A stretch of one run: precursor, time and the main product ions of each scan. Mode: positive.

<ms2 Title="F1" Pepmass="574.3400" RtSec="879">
<mz>556.6072 461.5124 462.5057 557.6063 555.6221 516.6000 514.4721 434.6551 460.5604 515.4821 473.6932 539.6160 528.6660 490.5361 513.4323 433.7712 517.6257 511.5159 292.1436 458.5486 566.6273 565.8135</mz>
<height>10000 8735 6242 4250 4036 3477 3020 2580 1949 1826 1785 1734 1662 1654 1555 1549 1350 1283 1256 1183 1092 1082</height>
</ms2>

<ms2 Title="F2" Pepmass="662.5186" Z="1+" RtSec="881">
<mz>550.3953 662.5210 395.2640 508.3967 396.2721 507.3891 421.2802 463.3270 241.1408 464.3301 156.1385 576.4560 533.4042 575.4526 353.2660 140.1071 549.3853 98.0967 138.1278 590.4738 100.0759 267.1562</mz>
<height>10000 7290 4932 2424 2108 2058 958 847 765 661 608 562 482 422 386 385 284 276 224 188 183 148</height>
</ms2>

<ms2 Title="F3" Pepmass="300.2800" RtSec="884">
<mz>300.2771 140.1434 263.7329 264.2339 123.1169 291.7654 141.1460 244.2142 227.1973 282.2799 132.0317 265.2516 206.0842 117.1363 147.9347 147.0080</mz>
<height>10000 4717 1545 158 152 137 103 79 62 62 59 59 57 52 51 51</height>
</ms2>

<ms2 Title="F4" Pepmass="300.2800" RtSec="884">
<mz>263.9764 291.8899 264.9142 239.2394 279.8244 292.6969 134.1174 284.8251 245.1360 258.0626 286.3402 257.0815 110.0335 221.8672 230.1802</mz>
<height>10000 4885 1516 709 589 524 324 273 260 214 164 145 136 134 120</height>
</ms2>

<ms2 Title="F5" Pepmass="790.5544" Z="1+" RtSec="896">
<mz>773.7534 605.7491 772.8818 359.3464 677.7150 678.7073 547.4926 774.7184 729.7838 772.0161 271.2929 403.4410 353.4167</mz>
<height>10000 3381 673 406 313 230 203 158 155 131 127 107 102</height>
</ms2>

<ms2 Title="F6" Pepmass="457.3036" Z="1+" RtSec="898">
<mz>399.3812 439.5049 401.3189 438.4783 397.3937 400.2562 425.4008 383.3821 355.3954 412.4365 335.2370 398.3277 288.2931 339.3980 307.3402 448.4461 422.4171 393.4249 421.5188 256.2853 365.4229 369.4465</mz>
<height>10000 2512 1299 872 555 544 426 422 406 337 267 258 215 212 204 201 195 141 138 134 132 130</height>
</ms2>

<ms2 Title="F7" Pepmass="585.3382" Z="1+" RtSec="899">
<mz>216.1230 371.2179 123.1170 585.3384 324.2172 202.1073 227.2006 176.0917 159.0652 242.1386 331.1860 115.0391 397.2331 103.0391 138.1278 298.2013 538.3377 416.2271 102.0916 255.1584 162.0761 210.1968</mz>
<height>10000 6738 3516 2622 1199 1119 663 520 515 455 419 381 371 365 344 294 234 227 154 148 145 133</height>
</ms2>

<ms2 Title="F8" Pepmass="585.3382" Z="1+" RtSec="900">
<mz>371.4047 216.1673 538.5715 298.3355 567.5728 216.7932 453.4753 331.3958 372.2494 402.4560 416.4194 540.5440 568.5836 397.3972 159.1294 566.5830 527.6311 525.6381 509.4887 553.6143 385.2499 255.2870</mz>
<height>10000 4714 1117 904 810 763 618 450 439 367 354 331 289 277 254 253 253 212 177 147 135 126</height>
</ms2>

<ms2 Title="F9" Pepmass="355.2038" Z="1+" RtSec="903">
<mz>287.1851 299.2119 231.1403 337.3778 287.8208 281.2448 177.1811 255.2243 149.0959 217.2233 231.8490 338.3946 103.1239 297.3617</mz>
<height>10000 4399 2028 753 487 391 321 284 251 194 158 119 108 104</height>
</ms2>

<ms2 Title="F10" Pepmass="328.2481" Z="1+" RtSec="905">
<mz>255.2806 311.3714 140.1577 309.7125 188.2179 256.0251 258.3031 267.2910 230.2474 256.8515 284.3305 281.3462 282.6951 273.2995 214.2555 218.2111 156.9623</mz>
<height>10000 9272 2546 1449 850 602 400 334 306 285 262 253 195 191 189 180 176</height>
</ms2>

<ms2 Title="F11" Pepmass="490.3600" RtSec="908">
<mz>431.2169 104.1071 361.2132 378.2569 133.0858 360.2088 377.2533 473.3370 279.2225 165.0910 134.0897 166.0939 278.2192 121.0649 210.1209 135.0890 234.1912 177.1121 317.1854 122.0674 234.0920 93.9657</mz>
<height>10000 6249 2414 2361 1977 1829 1776 1610 1350 1155 922 702 699 622 548 541 526 496 444 420 370 369</height>
</ms2>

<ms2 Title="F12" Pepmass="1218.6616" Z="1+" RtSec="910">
<mz>201.1117 111.0439 183.1011 129.0545 255.1582 401.2169 101.0597 329.1621 1159.8751 383.2130 1094.2792 768.8533 218.1941 392.1537 320.8252 957.8071 262.7375 440.4344 637.3738 1139.1667 926.0798 414.3554</mz>
<height>10000 4189 3960 3613 2607 2343 1230 996 604 510 508 475 456 456 447 439 436 436 435 428 418 408</height>
</ms2>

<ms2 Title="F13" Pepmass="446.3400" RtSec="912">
<mz>317.1856 316.1840 133.0859 429.3116 165.0910 121.0648 166.0939 315.1775 279.2218 134.0886 122.0682 278.2194 140.1436 178.1146 210.1189 428.3264 149.0599 277.2140 209.1171 167.0984 211.1231 211.1006</mz>
<height>10000 5747 2764 2629 1785 1647 1583 1539 1484 1429 1079 1079 994 944 875 760 735 703 681 680 647 592</height>
</ms2>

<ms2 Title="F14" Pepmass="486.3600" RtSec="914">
<mz>399.4367 469.4465 468.5165 441.4537 423.4993 132.0875 400.3118 451.5064 426.4252 405.2931 425.5134 442.4174 398.3997 383.4563 411.4147 267.2887 410.5024 301.3067 409.2754 316.3568 424.4135 449.9652</mz>
<height>10000 2063 1840 1512 1158 600 501 494 457 367 257 255 254 228 208 202 199 194 190 185 178 176</height>
</ms2>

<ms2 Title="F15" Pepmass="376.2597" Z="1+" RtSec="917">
<mz>358.3879 293.2868 302.2534 359.3751 357.7108 320.2695 341.3485 248.3107 334.3723 292.3022 306.3085 274.3023 278.2335 340.3545 276.2770 246.2820 332.3896 361.3521</mz>
<height>10000 2151 1188 1158 1065 657 584 342 341 299 295 293 245 227 217 212 212 184</height>
</ms2>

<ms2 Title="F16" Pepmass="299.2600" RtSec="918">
<mz>199.1604 282.3444 281.3055 199.9692 257.3152 264.3096 229.2606 212.1976 231.2666 272.0957 185.2333 217.2275 124.8951 283.1206 126.1338</mz>
<height>10000 4597 2419 517 400 250 233 232 209 159 153 132 121 117 113</height>
</ms2>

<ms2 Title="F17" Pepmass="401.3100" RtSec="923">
<mz>384.4305 301.2788 356.3470 300.3062 299.2858 344.7562 199.1640 200.1355 201.0998</mz>
<height>10000 1312 1130 1064 438 202 126 125 107</height>
</ms2>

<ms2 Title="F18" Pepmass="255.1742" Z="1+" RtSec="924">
<mz>195.1808 237.2696 227.1848 185.0937 238.2110 196.0706 123.1545 181.1856 193.1723 240.2335 153.1212 127.1459 121.1537 210.2189 111.1270 129.0344 166.9320 114.1523</mz>
<height>10000 9766 2856 1335 856 812 581 400 345 334 287 208 204 185 168 130 128 120</height>
</ms2>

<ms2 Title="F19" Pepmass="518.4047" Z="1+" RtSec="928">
<mz>363.4276 364.4457 390.4732 389.4655 500.6757 444.5198 462.4698 501.6064 473.6918 365.4062 499.8582 391.4319 483.5470 486.5271 432.7309 459.5518 429.4116 485.6687 417.5017 458.7651 404.4652 334.8374</mz>
<height>10000 4826 3282 2466 1637 1064 891 835 379 303 213 205 188 187 167 167 130 117 117 115 112 110</height>
</ms2>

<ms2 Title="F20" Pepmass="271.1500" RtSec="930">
<mz>121.0649 165.0910 133.0860 271.1487 93.0700 209.1172 147.0805 183.1017 177.1122 215.1431 227.1277 91.0544 119.0493 149.0961 201.1272 95.0495 103.0542</mz>
<height>10000 4409 1960 859 809 741 728 228 208 207 163 151 148 138 132 118 101</height>
</ms2>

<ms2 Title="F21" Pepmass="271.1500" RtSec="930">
<mz>165.1556 209.1454 177.1846 133.1529 89.1162 183.1608 253.2381 227.1560 121.0692 215.1903 209.8153 225.2330 252.3032 254.2545 167.1157 147.1831 123.1654</mz>
<height>10000 5073 3398 2852 2268 1832 1382 1160 1016 433 431 274 214 193 181 154 122</height>
</ms2>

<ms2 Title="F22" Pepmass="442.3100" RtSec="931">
<mz>379.4660 397.3888 424.4778 425.4119 355.3553 383.4038 386.3596 384.4618 396.3605 385.4577 357.3538 370.4185 378.7803 236.1207 319.3706 368.4435 207.1419 410.4921 167.0689 382.4472 372.3996 434.0161</mz>
<height>10000 5845 5303 3608 3044 1564 1519 1050 875 840 823 709 702 548 531 517 489 479 473 438 386 384</height>
</ms2>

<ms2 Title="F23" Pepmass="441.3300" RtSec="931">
<mz>423.4263 424.3747 396.4138 325.3567 383.4061 395.4587 405.4512 355.2193 367.4251 319.3750 283.3230 281.3379 369.4526 297.1084 247.2070 399.4824 357.4263 140.1339 195.2123 398.4553 407.7315 338.8088</mz>
<height>10000 3191 2710 1614 1562 1562 1541 1482 1338 1301 887 737 624 571 533 526 522 465 456 444 429 397</height>
</ms2>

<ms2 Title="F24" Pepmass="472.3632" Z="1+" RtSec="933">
<mz>427.5069 428.4648 417.4025 315.3304 316.3369 455.4811 429.1257 360.3940 426.8848 361.4062 456.4632 454.5313</mz>
<height>10000 7559 5376 3857 1708 689 513 508 470 204 120 107</height>
</ms2>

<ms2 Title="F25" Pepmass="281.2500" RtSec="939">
<mz>225.2689 123.1443 181.2123 163.1933 197.2528 205.2537 211.1883 97.1361 221.2623 125.1597 151.1703 137.1234 139.1697 193.2174 155.0689 253.2688 183.2305 182.1836 169.0123 159.1434 141.1723 113.1110</mz>
<height>10000 5029 4812 4573 4180 3911 3760 3672 3635 3628 3223 3132 2915 2820 2668 2457 2435 2306 2130 2017 1655 1631</height>
</ms2>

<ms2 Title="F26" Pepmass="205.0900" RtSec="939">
<mz>135.1507 149.1125 150.0538 164.1318 145.1219 136.1199 173.1824 117.9632 92.9725 150.8186 156.1395 196.2452</mz>
<height>10000 8672 1914 1085 817 500 344 162 133 129 124 122</height>
</ms2>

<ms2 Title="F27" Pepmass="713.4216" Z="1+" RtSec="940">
<mz>499.4780 298.3161 216.1880 581.5712 695.8566 704.3826 416.3532 694.9639 217.0664 388.4100 655.7015 601.7582 459.5209 538.5984 600.6890 500.4677 681.7471 159.0996 653.6562 166.1253 525.5769 696.7388</mz>
<height>10000 6538 5220 2979 1475 1416 920 548 407 357 345 335 331 317 278 276 269 260 243 237 235 233</height>
</ms2>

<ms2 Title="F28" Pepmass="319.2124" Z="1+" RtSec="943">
<mz>263.1920 301.3189 197.2137 273.3380 207.1115 179.1178 137.0930 149.0896 197.8922 123.0443 302.2332 165.0984 135.1265 161.1337 177.1903 139.1104 231.2471 201.1784 189.1836 150.0706 233.2333 141.1786</mz>
<height>10000 7871 6172 1647 1489 1351 893 858 630 612 567 489 352 333 285 279 256 238 235 229 213 174</height>
</ms2>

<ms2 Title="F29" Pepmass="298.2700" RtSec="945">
<mz>281.3391 280.3314 263.3192 282.0767 271.0971 207.2316 194.1980 253.2769 185.1932</mz>
<height>10000 2349 917 513 271 143 113 109 108</height>
</ms2>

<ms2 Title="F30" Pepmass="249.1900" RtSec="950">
<mz>163.1831 151.1782 179.1657 175.1422 109.1085 123.1046 135.1581 149.1747 176.0017 192.1959 161.2039 125.1617 221.2567 163.9763 179.9039 147.0830 206.1518 136.1089 139.1701 204.0420 152.0788 85.0860</mz>
<height>10000 8813 7778 7222 6606 5796 5640 4944 1917 1630 1615 1295 1082 801 779 732 720 639 556 505 486 395</height>
</ms2>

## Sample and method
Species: Homo sapiens
MS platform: LTQ Orbitrap Velos
This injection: material: primary human airway epithelial cells; treatment: icMERS-CoV infection; method: lipidomics LC-MS/MS positive mode, HSS T3 column, LTQ Orbitrap Velos; time: 12 h
Title: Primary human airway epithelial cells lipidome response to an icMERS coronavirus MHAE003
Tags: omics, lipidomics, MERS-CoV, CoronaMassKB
